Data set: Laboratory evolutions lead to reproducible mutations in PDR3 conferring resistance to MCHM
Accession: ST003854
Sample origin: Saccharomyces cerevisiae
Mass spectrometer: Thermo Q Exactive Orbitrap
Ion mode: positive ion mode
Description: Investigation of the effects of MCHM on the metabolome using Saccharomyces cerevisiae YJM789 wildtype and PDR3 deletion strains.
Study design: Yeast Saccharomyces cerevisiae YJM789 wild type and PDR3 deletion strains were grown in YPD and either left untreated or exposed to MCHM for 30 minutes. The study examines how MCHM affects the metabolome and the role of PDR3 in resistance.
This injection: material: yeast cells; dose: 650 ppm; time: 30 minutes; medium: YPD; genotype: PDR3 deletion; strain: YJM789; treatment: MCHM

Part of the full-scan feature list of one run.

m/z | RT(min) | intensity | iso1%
83.069 | 1.91 | 1.6e5 | -
149.027 | 1.92 | 1.8e6 | -
229.119 | 1.92 | 1.7e6 | -
172.072 | 1.92 | 1.1e6 | -
685.353 | 1.92 | 8.5e5 | -
376.171 | 1.92 | 5.2e5 | -
194.118 | 1.92 | 4.9e5 | -
418.193 | 1.92 | 4.8e5 | -
281.080 | 1.92 | 3.9e5 | -
300.199 | 1.92 | 2.9e5 | -
344.134 | 1.92 | 2.7e5 | -
204.123 | 1.92 | 2.6e5 | -
386.203 | 1.92 | 1.9e5 | -
327.167 | 1.94 | 2.3e6 | -
251.114 | 1.94 | 2.1e6 | -
322.143 | 1.94 | 1.4e6 | -
373.172 | 1.94 | 1.3e6 | -
260.124 | 1.94 | 1.0e6 | -
357.177 | 1.94 | 1.0e6 | -
684.355 | 1.94 | 9.6e5 | -
469.241 | 1.94 | 7.7e5 | -
333.177 | 1.94 | 7.3e5 | -
277.123 | 1.94 | 7.1e5 | -
458.224 | 1.94 | 3.2e5 | -
433.193 | 1.94 | 2.8e5 | -
136.076 | 1.94 | 2.7e5 | -
129.103 | 1.94 | 2.4e5 | -
144.102 | 1.94 | 1.9e5 | -
372.188 | 1.95 | 1.9e6 | -
320.146 | 1.95 | 1.5e6 | -
278.658 | 1.95 | 1.4e6 | 25
334.161 | 1.95 | 9.1e5 | -
381.175 | 1.95 | 8.8e5 | -
291.145 | 1.95 | 5.4e5 | -
284.085 | 1.95 | 4.7e5 | -
148.058 | 1.95 | 4.3e5 | -
419.213 | 1.95 | 2.7e5 | -
174.088 | 1.95 | 1.6e5 | -
230.248 | 1.95 | 1.1e5 | -
345.177 | 1.96 | 2.4e6 | -
134.058 | 1.96 | 2.2e6 | -
187.108 | 1.96 | 1.5e6 | -
155.082 | 1.96 | 1.2e6 | -
464.216 | 1.96 | 1.2e6 | -
361.172 | 1.96 | 1.1e6 | -
476.235 | 1.96 | 6.8e5 | -
499.117 | 1.96 | 6.1e5 | -
367.159 | 1.96 | 4.1e5 | -
460.240 | 1.96 | 3.9e5 | -
377.203 | 1.96 | 3.8e5 | -
331.209 | 1.96 | 3.5e5 | -
127.087 | 1.96 | 3.0e5 | -
404.214 | 1.96 | 2.0e5 | -
261.163 | 1.96 | 1.7e5 | -
743.102 | 1.96 | 1.5e5 | -
98.060 | 1.96 | 1.3e5 | -
393.179 | 1.98 | 2.6e6 | 15
304.162 | 1.98 | 2.3e6 | -
471.233 | 1.98 | 2.1e6 | -
240.052 | 1.98 | 1.2e6 | -
365.106 | 1.98 | 1.1e6 | -
391.182 | 1.98 | 7.6e5 | -
150.076 | 1.98 | 7.3e5 | -
219.539 | 1.98 | 6.5e5 | -
242.150 | 1.98 | 6.0e5 | -
405.198 | 1.98 | 5.0e5 | -
360.150 | 1.98 | 4.9e5 | -
447.208 | 1.98 | 2.7e5 | -
351.176 | 1.98 | 2.4e5 | -
389.203 | 1.98 | 2.1e5 | -
261.131 | 1.98 | 1.8e5 | -
275.258 | 1.98 | 1.4e5 | -
499.251 | 1.99 | 2.1e6 | 27
98.985 | 1.99 | 1.5e6 | -
527.283 | 1.99 | 1.4e6 | -
531.278 | 1.99 | 1.3e6 | -
259.108 | 1.99 | 1.0e6 | -
125.000 | 1.99 | 9.5e5 | -
547.199 | 1.99 | 8.2e5 | -
184.074 | 1.99 | 6.9e5 | -
196.085 | 1.99 | 6.7e5 | -
444.245 | 1.99 | 6.2e5 | -
683.373 | 1.99 | 5.9e5 | -
199.083 | 1.99 | 5.6e5 | -
616.294 | 1.99 | 5.1e5 | -
270.106 | 1.99 | 3.7e5 | -
82.053 | 1.99 | 3.6e5 | -
167.093 | 1.99 | 3.4e5 | -
264.145 | 1.99 | 3.0e5 | -
285.120 | 1.99 | 2.9e5 | -
58.065 | 1.99 | 2.7e5 | -
417.180 | 1.99 | 2.3e5 | -
124.040 | 1.99 | 2.2e5 | -
457.241 | 1.99 | 1.9e5 | -
385.293 | 1.99 | 1.7e5 | -
495.256 | 1.99 | 1.6e5 | -
238.045 | 2.00 | 1.7e6 | -
742.410 | 2.00 | 1.4e6 | -
198.053 | 2.00 | 1.4e6 | -
296.066 | 2.00 | 1.4e6 | -
170.045 | 2.00 | 9.0e5 | -
574.130 | 2.00 | 6.8e5 | -
537.195 | 2.00 | 6.6e5 | -
473.166 | 2.00 | 5.6e5 | -
227.064 | 2.00 | 5.6e5 | -
58.066 | 2.00 | 5.3e5 | -
206.080 | 2.00 | 5.2e5 | -
64.527 | 2.00 | 4.1e5 | -
362.156 | 2.00 | 3.3e5 | -
141.066 | 2.00 | 3.3e5 | -
62.061 | 2.00 | 3.2e5 | -
83.050 | 2.00 | 3.1e5 | -
424.102 | 2.00 | 2.5e5 | -
197.545 | 2.00 | 2.2e5 | -
371.709 | 2.02 | 2.4e6 | 37
276.156 | 2.02 | 1.6e6 | -
450.199 | 2.02 | 1.6e6 | -
347.193 | 2.02 | 1.4e6 | -
445.241 | 2.02 | 1.4e6 | -
514.262 | 2.02 | 1.1e6 | -
735.331 | 2.02 | 1.1e6 | 35
104.107 | 2.02 | 1.0e6 | -
169.097 | 2.02 | 8.9e5 | -
501.267 | 2.02 | 8.4e5 | -
515.246 | 2.02 | 6.5e5 | -
536.244 | 2.02 | 3.8e5 | -
267.109 | 2.03 | 2.1e6 | 14
400.219 | 2.03 | 1.3e6 | 20
198.085 | 2.03 | 1.3e6 | -
275.135 | 2.03 | 1.2e6 | -
644.326 | 2.03 | 1.0e6 | -
491.209 | 2.03 | 7.8e5 | -
289.151 | 2.03 | 7.6e5 | -
113.071 | 2.03 | 6.0e5 | -
237.091 | 2.03 | 5.8e5 | -
54.035 | 2.03 | 3.8e5 | -
97.040 | 2.03 | 2.5e5 | -
521.233 | 2.03 | 2.5e5 | -
510.183 | 2.03 | 2.1e5 | -
100.076 | 2.03 | 1.7e5 | -
129.103 | 2.03 | 1.1e5 | -
328.174 | 2.04 | 1.2e6 | 31
377.149 | 2.04 | 1.2e6 | -
298.101 | 2.04 | 1.0e6 | -
677.323 | 2.04 | 8.6e5 | -
282.118 | 2.04 | 6.5e5 | -
510.217 | 2.04 | 6.1e5 | -
230.114 | 2.04 | 6.1e5 | -
466.230 | 2.04 | 6.0e5 | -
416.178 | 2.04 | 5.8e5 | -
402.199 | 2.04 | 5.8e5 | -
570.289 | 2.04 | 5.5e5 | -
231.098 | 2.04 | 5.4e5 | -
329.183 | 2.04 | 3.2e5 | -
416.214 | 2.04 | 3.1e5 | -
380.337 | 2.04 | 2.7e5 | -
379.128 | 2.04 | 2.6e5 | -
419.177 | 2.04 | 2.5e5 | -
469.241 | 2.04 | 2.4e5 | -
129.055 | 2.04 | 1.9e5 | -
292.150 | 2.04 | 1.7e5 | -
122.082 | 2.04 | 1.5e5 | -
390.198 | 2.04 | 1.3e5 | -
356.076 | 2.04 | 1.2e5 | -
585.288 | 2.06 | 2.3e6 | 32
342.140 | 2.06 | 1.6e6 | -
431.214 | 2.06 | 1.5e6 | -
519.205 | 2.06 | 1.3e6 | -
189.087 | 2.06 | 8.7e5 | -
223.075 | 2.06 | 7.6e5 | -
495.218 | 2.06 | 6.4e5 | -
246.109 | 2.06 | 3.2e5 | -
545.258 | 2.06 | 3.2e5 | -
287.135 | 2.06 | 2.3e5 | -
391.284 | 2.06 | 2.0e5 | -
127.051 | 2.06 | 1.7e5 | -
125.071 | 2.06 | 1.3e5 | -
319.161 | 2.07 | 2.6e6 | 13
519.241 | 2.07 | 2.4e6 | 23
306.130 | 2.07 | 1.9e6 | 10
173.056 | 2.07 | 9.6e5 | -
556.273 | 2.07 | 9.0e5 | -
347.156 | 2.07 | 6.9e5 | -
245.077 | 2.07 | 5.2e5 | -
343.173 | 2.07 | 3.3e5 | -
726.379 | 2.07 | 3.1e5 | -
337.161 | 2.07 | 1.8e5 | -
448.204 | 2.07 | 1.5e5 | -
121.065 | 2.07 | 1.3e5 | -
408.369 | 2.07 | 1.2e5 | -
372.347 | 2.07 | 1.1e5 | -
318.130 | 2.08 | 2.1e6 | -
584.305 | 2.08 | 1.8e6 | -
234.098 | 2.08 | 1.5e6 | -
365.113 | 2.08 | 9.9e5 | -
558.289 | 2.08 | 3.9e5 | -
260.053 | 2.08 | 3.4e5 | -
292.103 | 2.08 | 2.7e5 | -
141.114 | 2.08 | 1.0e5 | -
359.156 | 2.10 | 2.1e6 | -
